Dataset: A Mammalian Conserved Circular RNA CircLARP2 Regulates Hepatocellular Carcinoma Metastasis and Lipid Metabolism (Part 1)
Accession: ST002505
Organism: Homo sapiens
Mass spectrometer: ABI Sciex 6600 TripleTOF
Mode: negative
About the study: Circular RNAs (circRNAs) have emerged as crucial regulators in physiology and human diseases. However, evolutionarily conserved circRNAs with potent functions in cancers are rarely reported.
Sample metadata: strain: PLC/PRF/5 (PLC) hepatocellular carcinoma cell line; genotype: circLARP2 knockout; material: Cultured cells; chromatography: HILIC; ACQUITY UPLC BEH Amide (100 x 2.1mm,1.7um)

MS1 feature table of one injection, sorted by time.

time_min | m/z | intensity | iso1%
10.43 | 891.590 | 3.4e5 | -
10.43 | 1462.088 | 3.1e5 | -
10.44 | 1548.160 | 6.1e5 | -
10.44 | 778.961 | 4.8e5 | -
10.46 | 1488.106 | 5.6e5 | 88
10.47 | 1623.151 | 6.9e5 | 115
10.47 | 1573.164 | 4.8e5 | 100
10.49 | 826.601 | 6.5e5 | -
10.49 | 888.647 | 6.3e5 | -
10.49 | 801.620 | 5.4e5 | -
10.49 | 714.548 | 4.7e5 | -
10.49 | 934.539 | 4.2e5 | -
10.49 | 217.805 | 3.5e5 | -
10.50 | 1534.132 | 1.0e6 | -
10.50 | 1602.171 | 3.7e5 | -
10.52 | 201.272 | 5.0e5 | -
10.53 | 913.584 | 7.3e5 | -
10.53 | 1632.143 | 6.1e5 | 73
10.53 | 850.586 | 5.2e5 | -
10.55 | 281.249 | 8.5e5 | -
10.55 | 794.552 | 6.4e5 | -
10.57 | 800.584 | 9.9e5 | -
10.58 | 1510.134 | 5.9e5 | -
10.63 | 831.167 | 1.1e6 | -
10.63 | 1536.141 | 7.8e5 | -
10.63 | 1484.108 | 7.1e5 | 88
10.63 | 1511.131 | 4.9e5 | -
10.64 | 801.618 | 1.1e6 | -
10.64 | 1640.191 | 8.6e5 | 100
10.64 | 701.517 | 7.9e5 | -
10.64 | 754.579 | 5.0e5 | -
10.64 | 1675.181 | 4.5e5 | 130
10.65 | 832.034 | 1.2e6 | -
10.65 | 786.544 | 6.8e5 | -
10.65 | 1600.187 | 6.3e5 | -
10.67 | 1562.168 | 9.6e5 | 115
10.67 | 1685.183 | 4.9e5 | -
10.68 | 906.627 | 1.0e6 | 58
10.68 | 1526.118 | 6.6e5 | -
10.68 | 835.608 | 5.2e5 | -
10.68 | 868.611 | 4.4e5 | -
10.68 | 1666.208 | 4.0e5 | -
10.68 | 702.518 | 3.9e5 | -
10.68 | 746.517 | 3.5e5 | -
10.70 | 1368.109 | 1.3e6 | 102
10.70 | 1342.093 | 3.8e5 | -
10.70 | 826.563 | 3.1e5 | -
10.73 | 1560.145 | 7.1e5 | 103
10.73 | 1522.127 | 5.9e5 | 62
10.73 | 572.484 | 5.0e5 | -
10.75 | 826.601 | 1.1e6 | 36
10.75 | 742.578 | 3.3e5 | -
10.75 | 650.499 | 3.2e5 | -
10.75 | 850.601 | 2.2e5 | -
10.76 | 1534.128 | 1.1e6 | 77
10.76 | 1579.176 | 8.5e5 | 49
10.76 | 852.615 | 6.7e5 | -
10.76 | 1508.110 | 3.8e5 | 107
10.76 | 842.536 | 2.7e5 | -
10.76 | 570.512 | 2.1e5 | -
10.78 | 901.584 | 8.3e5 | 57
10.78 | 932.641 | 6.7e5 | 61
10.78 | 673.504 | 2.8e5 | -
10.78 | 930.588 | 2.7e5 | -
10.78 | 1496.109 | 2.5e5 | 107
10.78 | 1588.185 | 2.1e5 | -
10.80 | 816.518 | 5.5e5 | 63
10.80 | 888.616 | 4.5e5 | -
10.80 | 1648.195 | 3.8e5 | 126
10.80 | 860.568 | 3.4e5 | -
10.82 | 1675.182 | 4.8e5 | 110
10.82 | 1642.208 | 4.7e5 | 101
10.82 | 1605.194 | 4.5e5 | -
10.82 | 775.597 | 2.4e5 | -
10.82 | 1581.179 | 1.7e5 | -
10.83 | 957.571 | 5.4e5 | 50
10.83 | 924.597 | 5.0e5 | 50
10.83 | 842.624 | 4.5e5 | -
10.83 | 753.566 | 3.8e5 | -
10.83 | 1598.177 | 2.4e5 | -
10.85 | 660.500 | 5.5e5 | 39
10.85 | 789.619 | 2.7e5 | -
10.85 | 747.517 | 1.5e5 | -
10.86 | 1604.187 | 4.6e5 | -
10.86 | 1607.116 | 4.5e5 | 89
10.86 | 886.582 | 3.9e5 | 63
10.86 | 1464.101 | 3.4e5 | 106
10.86 | 780.596 | 2.9e5 | -
10.86 | 1606.192 | 2.7e5 | -
10.86 | 1466.063 | 2.3e5 | 129
10.88 | 1476.105 | 1.1e6 | 94
10.88 | 562.522 | 2.8e5 | -
10.90 | 853.649 | 1.2e6 | 58
10.90 | 726.592 | 8.3e5 | 47
10.90 | 842.591 | 6.2e5 | 64
10.90 | 1442.063 | 4.5e5 | 113
10.90 | 1456.046 | 3.9e5 | 74
10.90 | 1444.127 | 3.7e5 | -
10.90 | 1626.950 | 3.3e5 | -
10.90 | 822.609 | 2.0e5 | -
